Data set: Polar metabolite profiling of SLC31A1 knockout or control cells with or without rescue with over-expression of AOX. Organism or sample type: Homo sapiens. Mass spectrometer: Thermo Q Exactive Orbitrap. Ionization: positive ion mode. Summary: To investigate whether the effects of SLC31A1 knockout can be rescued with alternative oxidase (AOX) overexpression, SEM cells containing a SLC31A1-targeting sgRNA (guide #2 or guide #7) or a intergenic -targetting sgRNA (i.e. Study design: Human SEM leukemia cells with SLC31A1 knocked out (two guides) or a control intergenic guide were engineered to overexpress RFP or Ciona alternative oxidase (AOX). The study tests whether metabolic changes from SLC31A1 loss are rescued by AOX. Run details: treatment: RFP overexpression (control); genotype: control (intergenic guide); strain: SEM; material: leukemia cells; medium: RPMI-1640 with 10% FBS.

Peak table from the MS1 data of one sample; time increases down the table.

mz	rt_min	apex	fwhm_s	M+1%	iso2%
149.060	18.50	3.6e4	96	-	-
346.837	18.50	3.4e4	12	-	-
514.803	18.50	2.9e4	14	-	-
324.829	18.52	2.1e5	18	-	-
96.928	18.52	2.0e5	21	-	-
161.905	18.52	1.8e5	23	-	-
404.776	18.52	1.7e5	17	-	-
596.785	18.52	1.2e5	21	-	-
160.895	18.52	9.7e4	17	-	-
279.159	18.52	9.1e4	114	-	-
802.701	18.52	7.5e4	23	-	-
156.945	18.52	7.4e4	34	-	-
340.803	18.52	6.1e4	17	-	-
594.722	18.52	6.1e4	18	-	-
634.738	18.52	6.0e4	20	-	-
740.702	18.52	5.8e4	20	-	-
135.102	18.52	4.9e4	104	-	-
166.097	18.52	4.1e4	20	-	-
824.683	18.52	3.7e4	21	-	-
262.856	18.52	3.3e4	11	-	-
153.091	18.52	3.0e4	95	-	-
323.834	18.52	3.0e4	17	-	-
718.720	18.55	8.2e4	20	-	-
932.712	18.55	3.5e4	23	-	-
902.655	18.55	3.3e4	14	-	-
552.734	18.55	3.2e4	12	-	-
390.865	18.55	3.2e4	12	-	-
172.116	18.55	2.5e4	89	-	-
329.004	18.58	1.4e5	113	-	-
217.106	18.58	2.7e4	25	-	-
399.249	18.60	5.2e4	102	-	-
141.066	18.60	3.5e4	92	-	-
245.234	18.60	3.0e4	60	-	-
222.113	18.60	2.7e4	92	-	-
171.138	18.63	9.0e4	116	-	-
154.044	18.63	5.0e4	104	-	-
146.980	18.63	3.6e4	87	-	-
251.000	18.63	3.1e4	11	-	-
159.186	18.63	3.1e4	93	-	-
206.067	18.63	2.5e4	90	-	-
